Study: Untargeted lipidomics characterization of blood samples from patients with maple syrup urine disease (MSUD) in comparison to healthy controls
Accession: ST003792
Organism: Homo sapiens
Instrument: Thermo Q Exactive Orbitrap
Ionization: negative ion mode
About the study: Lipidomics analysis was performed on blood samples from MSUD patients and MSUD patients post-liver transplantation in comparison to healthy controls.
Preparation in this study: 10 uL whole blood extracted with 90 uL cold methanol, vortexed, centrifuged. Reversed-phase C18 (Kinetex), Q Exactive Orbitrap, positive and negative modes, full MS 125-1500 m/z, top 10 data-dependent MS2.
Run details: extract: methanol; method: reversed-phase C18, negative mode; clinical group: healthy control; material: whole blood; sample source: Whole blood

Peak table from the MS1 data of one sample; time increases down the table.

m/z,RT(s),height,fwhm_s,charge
511.358,258,5.1e4,44,1
411.094,258,2.8e4,31,-
678.553,258,2.7e4,3,-
283.281,258,2.2e4,17,-
384.079,258,2.2e4,7,-
339.221,258,2.2e4,4,-
669.459,258,2.1e4,4,-
793.535,258,2.1e4,6,-
485.004,258,6.5e4,31,-
536.381,258,4.2e4,46,-
197.081,258,2.2e4,34,-
134.864,258,1.8e4,4,-
315.254,258,2.1e4,22,-
297.171,258,1.8e4,3,-
300.153,258,1.6e4,6,-
651.521,259,1.7e4,8,-
567.007,259,5.8e4,28,-
633.036,259,2.7e4,5,-
311.184,259,2.4e4,5,-
765.527,259,2.1e4,3,-
515.390,259,1.9e4,6,-
299.099,259,1.9e4,8,-
299.187,259,1.8e4,3,-
403.001,260,9.1e4,31,-
469.030,260,8.5e4,33,-
582.981,260,4.1e4,34,-
132.867,260,2.9e4,29,-
500.978,260,2.9e4,32,-
483.152,260,2.2e4,3,-
325.311,260,2.0e4,15,-
317.161,260,2.0e4,27,-
167.070,260,1.7e4,6,-
495.442,260,1.5e4,2,-
261.134,261,2.2e4,12,-
283.155,261,1.8e4,9,-
820.602,262,2.0e4,7,-
259.155,262,1.9e4,6,-
231.124,262,1.9e4,15,-
247.119,262,1.7e4,6,-
303.109,263,2.0e4,9,-
709.429,263,2.0e4,7,-
135.044,263,1.9e4,11,-
200.092,263,1.8e4,4,-
229.072,263,2.1e4,14,-
773.634,263,2.0e4,9,-
347.135,263,2.0e4,8,-
275.114,263,1.8e4,14,-
774.545,263,1.7e4,5,-
240.969,263,1.7e4,3,-
437.177,263,1.6e4,5,-
225.025,263,1.6e4,12,-
339.183,264,2.1e4,20,-
282.171,264,1.5e4,4,-
283.258,264,5.8e4,4,-
673.358,264,2.2e4,15,-
199.061,264,2.1e4,38,-
343.177,264,1.8e4,5,-
169.050,265,1.8e4,8,-
248.080,265,1.6e4,10,-
777.564,265,1.6e4,4,-
131.034,265,1.5e4,7,-
299.223,266,1.7e4,9,-
343.140,266,1.8e4,15,-
299.114,266,1.9e4,5,-
339.221,266,1.8e4,17,-
388.030,266,1.6e4,4,-
130.058,266,1.4e4,4,-
303.145,267,2.1e4,28,-
557.334,267,1.6e4,2,-
387.203,267,1.6e4,5,-
443.302,267,2.0e4,20,-
359.172,267,2.0e4,24,-
179.074,267,1.9e4,3,-
193.853,267,1.8e4,2,-
255.246,268,3.0e4,17,-
409.146,268,2.6e4,28,-
651.377,268,2.2e4,14,-
128.034,268,1.9e4,29,-
303.109,268,1.8e4,19,-
269.103,268,1.7e4,4,-
468.289,268,1.6e4,8,-
519.149,268,1.5e4,5,-
283.192,268,1.4e4,5,-
169.050,268,2.0e4,15,-
310.178,268,1.9e4,19,-
338.188,268,1.6e4,6,-
384.079,269,2.5e4,21,-
229.072,269,2.0e4,20,-
875.714,269,1.8e4,9,-
324.172,269,1.8e4,17,-
695.414,270,2.0e4,9,-
299.099,270,1.8e4,18,-
271.192,270,1.7e4,2,-
151.039,270,1.3e4,4,-
1305.954,270,2.3e4,9,-
459.226,270,2.1e4,20,-
709.430,270,1.7e4,6,-
869.675,271,1.8e4,7,-
717.614,271,1.7e4,11,-
397.245,271,1.3e4,6,-
313.192,271,2.4e4,23,-
623.574,271,2.0e4,13,-
233.103,271,2.0e4,18,-
298.247,271,1.9e4,14,-
283.119,271,1.8e4,15,-
599.381,271,1.8e4,6,-
483.152,271,1.8e4,12,-
549.426,271,1.5e4,4,-
309.280,271,1.4e4,7,-
393.172,272,1.2e5,49,-
168.988,272,8.9e4,92,-
633.036,272,2.3e4,12,-
195.102,272,1.8e4,9,-
709.563,272,1.8e4,5,-
347.135,272,1.7e4,14,-
339.233,272,1.6e4,4,-
361.278,272,1.5e4,5,-
341.223,272,2.0e4,13,-
312.299,272,1.8e4,14,-
425.110,273,2.0e4,7,-
846.678,273,1.8e4,7,-
200.092,273,1.7e4,14,-
481.302,273,1.5e4,3,-
283.281,273,1.7e4,9,-
247.119,274,1.8e4,15,-
193.853,274,1.6e4,6,-
338.240,274,2.8e4,28,-
227.015,274,2.7e4,46,-
237.950,274,2.1e4,14,-
283.155,274,1.8e4,9,-
261.062,274,1.8e4,9,-
179.074,275,1.9e4,16,-
259.155,275,1.7e4,17,-
214.153,275,1.6e4,8,-
270.216,275,1.5e4,5,-
198.113,275,1.5e4,4,-
649.010,275,3.5e4,30,-
245.895,276,5.7e4,42,-
515.390,276,1.9e4,9,-
387.203,276,1.6e4,5,-
285.171,276,1.6e4,6,-
313.130,276,1.9e4,10,-
571.349,276,1.9e4,2,-
411.094,276,1.8e4,6,-
435.203,276,1.7e4,5,-
223.082,276,1.7e4,4,-
290.969,276,1.7e4,3,-
271.192,276,1.6e4,4,-
357.109,276,1.5e4,5,-
424.178,277,7.9e4,44,-
421.203,277,7.3e4,45,1
379.156,277,4.2e4,34,-
261.135,277,1.9e4,7,-
195.150,277,1.7e4,11,-
130.058,277,1.5e4,4,-
396.146,277,1.3e5,46,-
410.162,277,1.3e5,45,1
407.188,277,1.3e5,43,-
369.128,277,1.2e5,46,1
383.144,277,1.1e5,47,1
397.160,277,6.9e4,46,-
551.033,277,5.2e4,17,-
382.131,277,4.3e4,46,-
355.112,277,4.3e4,44,-
664.984,277,3.4e4,30,-
418.974,277,3.2e4,38,-
255.247,277,3.0e4,12,-
426.136,277,3.0e4,31,-
1405.948,277,2.8e4,21,-
633.036,277,2.6e4,9,-
1305.954,277,2.3e4,7,-
381.231,277,2.2e4,11,-
673.359,277,2.1e4,6,-
706.636,277,2.0e4,7,-
429.286,277,2.0e4,4,-
645.327,277,1.9e4,14,-
495.442,277,1.9e4,7,-
299.114,277,1.7e4,4,-
270.168,277,1.5e4,18,-
429.333,277,1.4e4,2,-
381.104,278,4.1e4,41,-
394.175,278,3.0e4,26,-
659.343,278,2.5e4,31,-
363.252,278,2.4e4,17,-
282.171,278,1.7e4,8,-
450.297,278,1.7e4,12,-
370.305,278,1.6e4,6,-
195.102,278,1.5e4,4,-
651.521,278,1.5e4,7,-
392.309,278,1.9e4,18,-
373.187,278,1.7e4,19,-
299.187,278,1.6e4,6,-
255.088,278,1.6e4,10,-
691.520,279,1.9e4,6,-
239.159,279,1.9e4,19,-
423.421,279,1.7e4,7,-
243.899,279,1.5e5,45,-
371.124,279,4.1e4,45,-
731.013,279,2.5e4,16,-
519.150,279,2.1e4,10,-
